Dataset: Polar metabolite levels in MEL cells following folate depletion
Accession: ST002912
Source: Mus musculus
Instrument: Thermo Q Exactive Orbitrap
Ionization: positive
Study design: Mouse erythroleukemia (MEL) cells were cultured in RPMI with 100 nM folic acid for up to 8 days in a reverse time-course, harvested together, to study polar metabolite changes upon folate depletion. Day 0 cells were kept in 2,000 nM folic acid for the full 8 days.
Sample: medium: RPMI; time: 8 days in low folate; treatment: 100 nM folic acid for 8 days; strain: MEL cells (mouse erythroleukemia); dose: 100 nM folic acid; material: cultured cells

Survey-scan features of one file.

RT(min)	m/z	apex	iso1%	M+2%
10.07	74.024	1.0e6	-	-
10.11	156.077	1.1e6	-	-
10.13	428.036	1.1e7	11	3
10.18	339.069	8.6e6	9	2
10.18	489.114	3.5e6	17	5
10.20	348.070	9.9e5	-	-
10.26	315.058	9.2e5	10	-
10.30	608.089	1.8e7	19	5
10.30	245.113	7.3e6	11	-
10.30	204.086	5.6e6	8	-
10.30	615.154	2.0e6	23	-
10.30	630.070	1.7e6	16	-
10.30	138.055	1.0e6	9	-
10.30	625.115	1.0e6	19	-
10.32	324.059	1.3e6	11	-
10.41	260.053	3.1e6	7	-
10.41	262.103	1.0e6	10	-
10.45	118.086	4.1e6	-	-
10.49	231.097	5.7e6	10	-
10.49	276.119	9.4e5	13	-
10.57	241.031	2.2e6	5	-
10.57	349.054	1.5e6	10	1
10.57	249.045	1.2e6	-	-
10.57	146.165	1.1e6	8	-
10.84	335.073	2.1e6	10	3
10.87	223.075	9.4e5	8	8
10.95	243.026	2.1e6	5	-
10.95	261.037	1.5e6	9	-
10.95	260.197	9.4e5	15	-
10.99	273.037	9.2e5	7	-
11.07	212.095	1.2e7	7	5
11.07	529.971	8.7e6	24	15
11.07	570.998	4.8e6	26	15
11.07	348.070	1.9e6	12	-
11.07	546.999	1.0e6	23	13
11.08	508.003	7.6e7	12	3
11.08	287.063	8.7e6	8	-
11.08	428.036	3.6e6	12	3
11.08	545.949	1.9e6	13	4
11.10	586.976	1.1e6	14	-
11.14	186.016	2.4e6	-	-
11.14	136.062	1.5e6	7	-
11.18	584.088	3.8e6	19	6
11.22	405.009	5.0e6	11	3
11.22	422.036	2.6e6	10	4
11.26	744.082	1.1e6	26	-
11.28	291.129	1.8e6	11	2
11.30	191.066	1.1e6	8	-
11.33	123.055	1.6e6	6	-
11.41	427.095	4.7e6	12	8
11.41	184.073	4.7e6	-	-
11.41	261.037	2.3e6	7	1
11.41	278.063	2.0e6	7	2
11.41	243.026	1.4e6	7	-
11.41	127.039	1.2e6	-	-
11.43	431.102	1.4e6	11	8
11.43	283.019	1.1e6	6	-
11.45	225.016	2.1e6	6	-
11.47	375.114	5.4e6	14	3
11.49	242.642	6.0e6	23	-
11.49	187.000	1.1e6	-	-
11.64	203.150	3.8e6	9	-
11.80	467.996	4.3e6	10	3
11.80	489.965	9.1e5	20	16
11.88	407.086	9.4e5	12	3
11.90	307.083	4.2e6	22	-
11.92	613.158	2.2e7	24	10
11.92	616.161	2.0e6	21	9
11.92	635.141	1.5e6	26	10
11.94	277.103	9.3e5	12	-
12.13	444.031	9.2e5	-	-
12.15	547.972	1.1e6	24	15
12.17	502.002	1.4e7	10	3
12.17	506.943	2.3e6	23	16
12.19	484.975	1.2e7	10	3
12.19	341.003	2.1e6	6	2
12.21	322.992	1.5e6	7	3
12.27	238.092	9.5e5	-	-
12.34	215.016	8.5e5	6	-
12.42	483.992	7.7e6	10	3
12.42	189.160	3.2e6	9	-
12.44	505.960	9.7e5	-	-
12.66	116.071	1.2e6	6	-
12.66	133.097	8.5e5	5	-
12.77	357.249	1.2e6	18	2
12.89	146.165	8.1e5	8	-
12.93	161.128	8.2e6	8	1
12.93	144.102	1.4e6	8	-
13.05	306.075	2.0e6	10	5
13.12	523.998	5.9e6	11	3
13.27	455.081	1.0e6	14	-
13.37	714.726	1.3e6	-	-
13.40	714.642	1.2e6	-	-
13.42	146.165	1.2e6	-	-
13.54	714.559	1.0e6	-	-
13.72	147.113	7.2e6	6	1
13.72	246.181	5.0e6	12	1
13.72	130.086	1.5e6	-	-
13.72	144.982	1.3e6	-	-
13.77	155.127	4.3e6	-	-
13.77	137.103	1.0e6	-	-
13.89	74.096	4.1e6	-	-
13.92	175.119	2.7e6	-	-
13.92	139.123	1.1e6	-	-
14.02	175.119	1.8e7	-	-
14.19	74.096	4.7e6	-	-
14.21	175.119	1.1e8	-	-
14.29	127.098	2.0e6	-	-
14.31	175.119	1.5e8	7	-
14.31	349.230	2.0e6	15	-
14.34	146.165	3.2e6	8	-
14.34	176.116	1.9e6	7	-
14.34	197.101	1.4e6	8	-
14.36	130.097	3.9e6	4	-
14.38	185.127	1.0e7	-	-
14.41	175.113	8.1e5	-	-
14.43	139.123	9.9e5	-	-
14.70	74.096	4.2e6	-	-
14.90	74.096	4.5e6	-	-
15.05	74.096	4.3e6	-	-
15.20	74.096	3.9e6	-	-
15.30	74.096	4.2e6	-	-
15.46	74.096	4.3e6	-	-
15.56	152.047	9.4e5	-	-
15.63	139.123	1.1e6	-	-
15.66	74.096	4.3e6	-	-
15.73	74.096	4.2e6	-	-
15.86	74.096	4.1e6	-	-
16.06	74.096	4.6e6	-	-
16.24	74.096	4.0e6	-	-
16.34	74.096	4.1e6	-	-
16.49	118.086	4.0e6	-	-
16.49	139.123	1.1e6	-	-
16.51	74.096	4.4e6	-	-
16.76	74.096	4.3e6	-	-
16.79	152.047	8.4e5	-	-
16.91	74.096	3.9e6	-	-
17.02	74.096	4.5e6	-	-
17.14	74.096	3.7e6	-	-
17.47	74.096	4.1e6	-	-
17.54	74.096	4.1e6	-	-
17.69	74.096	4.2e6	-	-
17.87	74.096	3.8e6	-	-
17.97	74.096	3.6e6	-	-
18.20	74.096	3.5e6	-	-
18.30	74.096	3.9e6	-	-
18.48	74.096	3.2e6	-	-
18.60	118.086	3.1e6	-	-
18.60	139.123	9.1e5	-	-
18.68	74.096	3.4e6	-	-
18.73	74.096	3.7e6	-	-
18.75	128.953	1.7e7	-	-
18.75	168.946	2.7e6	-	-
18.85	128.953	8.3e7	-	-
18.85	168.946	1.6e7	-	-
18.90	74.096	3.6e6	-	-
18.94	128.948	1.3e6	-	-
18.99	128.949	1.3e6	-	-
19.06	129.957	2.7e6	-	-
19.06	581.837	1.6e6	-	-
19.06	539.847	1.1e6	-	-
19.06	541.819	1.1e6	-	-
19.06	420.866	8.4e5	-	-
19.08	168.946	4.5e7	-	-
19.08	380.900	5.8e6	6	-
19.08	530.828	5.6e6	-	-
19.08	128.948	1.7e6	-	-
19.08	130.958	1.4e6	-	-
19.08	707.811	1.3e6	-	-
19.08	791.793	1.1e6	-	-
19.08	342.886	8.2e5	-	-
19.11	826.738	1.2e6	-	-
19.11	833.784	1.1e6	-	-
19.11	928.758	1.1e6	-	-
19.11	634.819	9.7e5	-	-
19.11	656.801	8.1e5	-	-
19.11	435.855	9.6e5	9	-
19.13	128.953	2.4e8	-	-
19.13	274.910	6.7e7	2	1
19.13	380.874	2.4e7	-	-
19.13	318.899	2.3e7	4	2
19.13	446.846	2.1e7	5	-
19.13	296.918	1.4e7	-	-
19.13	402.882	1.3e7	-	-
19.13	424.864	1.3e7	5	3
19.13	486.864	7.6e6	-	-
19.13	526.883	6.8e6	-	-
19.13	252.928	6.2e6	-	-
19.13	592.828	5.4e6	10	-
19.13	208.938	5.3e6	-	-
19.13	636.792	4.8e6	6	5
19.13	632.846	4.5e6	9	-
19.13	548.865	4.4e6	9	4
19.13	658.774	3.8e6	-	-
19.13	592.802	3.1e6	9	18
19.13	358.918	2.7e6	-	-
19.13	822.793	2.3e6	-	-
19.13	212.936	2.2e6	-	-
19.13	804.757	1.9e6	-	-
19.13	884.793	1.5e6	-	-
